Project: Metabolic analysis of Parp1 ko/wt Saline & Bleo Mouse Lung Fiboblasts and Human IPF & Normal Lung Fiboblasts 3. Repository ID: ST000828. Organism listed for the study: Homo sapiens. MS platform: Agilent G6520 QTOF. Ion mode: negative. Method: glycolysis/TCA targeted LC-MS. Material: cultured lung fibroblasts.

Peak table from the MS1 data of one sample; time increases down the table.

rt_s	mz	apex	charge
8	982.317	5.2e2	-
10	603.957	1.0e3	-
10	269.249	8.8e2	-
10	909.996	5.0e2	-
11	242.174	9.0e2	-
11	329.096	6.3e2	-
11	952.026	5.4e2	-
14	177.040	9.3e2	-
14	235.180	7.5e2	-
15	174.993	7.6e2	-
16	187.096	5.1e2	-
17	242.177	6.9e2	-
17	828.995	5.4e2	-
18	968.989	6.8e2	-
19	608.104	5.1e2	-
20	113.020	7.5e2	-
21	840.000	5.6e2	-
23	225.080	7.6e2	-
24	199.170	8.7e2	-
24	347.007	7.3e2	-
24	325.013	5.9e2	-
24	388.130	5.7e2	-
25	298.997	8.1e2	-
25	709.940	7.4e2	-
25	174.990	7.2e2	-
25	340.989	5.9e2	-
25	450.105	4.9e2	-
26	312.905	5.2e2	-
27	380.981	4.9e2	-
28	924.056	5.5e2	-
28	187.099	4.8e2	-
28	469.939	4.8e2	-
28	286.910	4.8e2	-
29	176.991	9.6e2	-
29	417.070	9.3e2	-
29	329.095	6.5e2	-
30	293.176	5.9e2	-
31	177.041	8.8e2	-
31	235.178	7.9e2	-
31	269.242	7.8e2	-
31	858.971	6.0e2	-
32	176.987	8.9e2	-
32	969.002	5.5e2	-
32	249.974	4.8e2	-
34	435.079	8.4e2	-
34	340.994	6.3e2	-
36	92.927	6.0e2	-
37	209.067	7.3e2	-
38	249.977	4.8e2	-
39	1015.986	5.4e2	-
40	449.097	6.6e2	-
40	138.021	5.8e2	-
40	181.003	5.2e2	-
41	171.101	9.1e2	-
41	999.016	8.4e2	-
41	322.966	5.9e2	-
41	858.982	5.3e2	-
41	840.004	5.1e2	-
42	242.178	8.2e2	-
42	253.219	8.1e2	-
42	978.980	7.9e2	-
42	277.048	5.6e2	-
43	195.905	6.6e2	-
43	469.947	5.7e2	-
43	347.086	5.2e2	-
43	187.096	5.1e2	-
44	197.808	4.8e2	-
45	311.167	1.1e3	-
45	271.086	7.7e2	-
45	189.009	5.1e2	-
45	339.020	5.0e2	-
47	242.174	5.5e2	-
47	142.021	5.5e2	-
48	151.055	8.7e2	-
48	984.994	7.8e2	-
48	329.092	6.4e2	-
48	387.014	5.8e2	-
48	725.524	5.0e2	-
49	325.019	7.0e2	-
49	262.059	6.1e2	-
50	258.920	1.0e3	-
51	177.041	7.1e2	-
51	959.247	5.3e2	-
51	112.986	5.1e2	-
52	347.010	9.0e2	-
52	209.069	7.1e2	-
52	211.064	6.5e2	-
53	152.931	8.1e2	-
53	345.008	5.1e2	-
54	171.101	1.0e3	-
54	151.050	7.6e2	-
54	223.023	6.6e2	-
54	330.915	6.1e2	-
54	1010.014	5.0e2	-
55	269.245	7.4e2	-
55	969.000	6.2e2	-
55	305.250	5.7e2	-
55	429.008	5.2e2	-
55	910.002	4.9e2	-
55	1031.993	4.9e2	-
56	417.072	1.0e3	-
56	225.080	8.4e2	-
56	286.101	5.8e2	-
56	340.997	5.6e2	-
56	235.181	9.9e2	-
57	299.003	7.2e2	-
57	117.017	5.8e2	-
58	232.925	6.9e2	-
58	380.988	6.1e2	-
59	305.018	8.9e2	-
59	423.094	5.8e2	-
59	303.232	5.2e2	-
59	330.921	5.1e2	-
59	176.892	4.9e2	-
59	437.108	4.9e2	-
60	960.971	6.0e2	-
60	277.045	5.4e2	-
61	195.035	5.9e2	-
61	279.232	5.6e2	-
61	115.039	5.5e2	-
63	293.181	5.6e2	-
64	265.147	5.7e2	-
65	195.030	7.7e2	-
65	225.075	5.4e2	-
66	423.086	6.3e2	-
66	608.103	5.3e2	-
66	249.973	5.3e2	-
67	999.012	8.0e2	-
67	223.020	7.6e2	-
68	151.052	7.9e2	-
68	242.174	6.1e2	-
68	138.019	5.8e2	-
68	158.082	4.8e2	-
69	195.810	5.2e2	-
69	437.100	4.9e2	-
70	286.105	5.8e2	-
71	388.129	7.7e2	-
71	265.151	6.4e2	-
72	181.007	5.0e2	-
73	174.990	9.4e2	-
73	305.250	7.2e2	-
73	858.978	5.6e2	-
73	756.987	5.1e2	-
74	345.089	9.8e2	-
74	1006.980	7.2e2	-
74	325.014	7.0e2	-
74	113.022	6.9e2	-
74	603.953	6.5e2	-
74	142.020	5.1e2	-
75	210.931	9.2e2	-
75	92.927	6.3e2	-
76	757.979	7.5e2	-
77	235.180	8.9e2	-
78	199.168	7.3e2	-
78	303.228	5.2e2	-
79	251.035	5.1e2	-
80	423.093	6.5e2	-
80	276.046	5.4e2	-
81	211.068	5.1e2	-
82	151.054	7.0e2	-
82	339.026	5.5e2	-
83	1008.002	1.1e3	-
83	299.000	8.0e2	-
83	593.983	6.6e2	-
83	340.994	6.0e2	-
84	357.933	8.7e2	-
84	387.011	6.9e2	-
84	303.233	6.6e2	-
85	417.071	9.5e2	-
85	181.004	9.1e2	-
86	969.003	5.8e2	-
86	112.985	5.5e2	-
86	449.093	5.3e2	-
89	305.246	6.6e2	-
89	293.177	5.0e2	-
90	1046.005	9.1e2	-
90	828.986	7.9e2	-
90	269.245	6.8e2	-
90	1005.010	6.8e2	-
90	469.943	6.0e2	-
90	303.228	4.8e2	-
91	176.987	9.0e2	-
91	187.096	7.2e2	-
92	151.050	8.9e2	-
92	960.972	6.0e2	-
92	994.027	5.8e2	-
92	1080.000	4.9e2	-
92	1036.063	4.8e2	-
93	183.004	9.9e2	-
93	978.975	9.4e2	-
93	725.531	6.2e2	-
93	429.014	5.9e2	-
93	1006.974	5.4e2	-
94	603.956	9.5e2	-
94	235.178	8.0e2	-
94	118.967	7.0e2	-
94	249.976	4.8e2	-
95	166.156	6.1e2	-
96	227.022	9.0e2	-
96	729.137	8.0e2	-
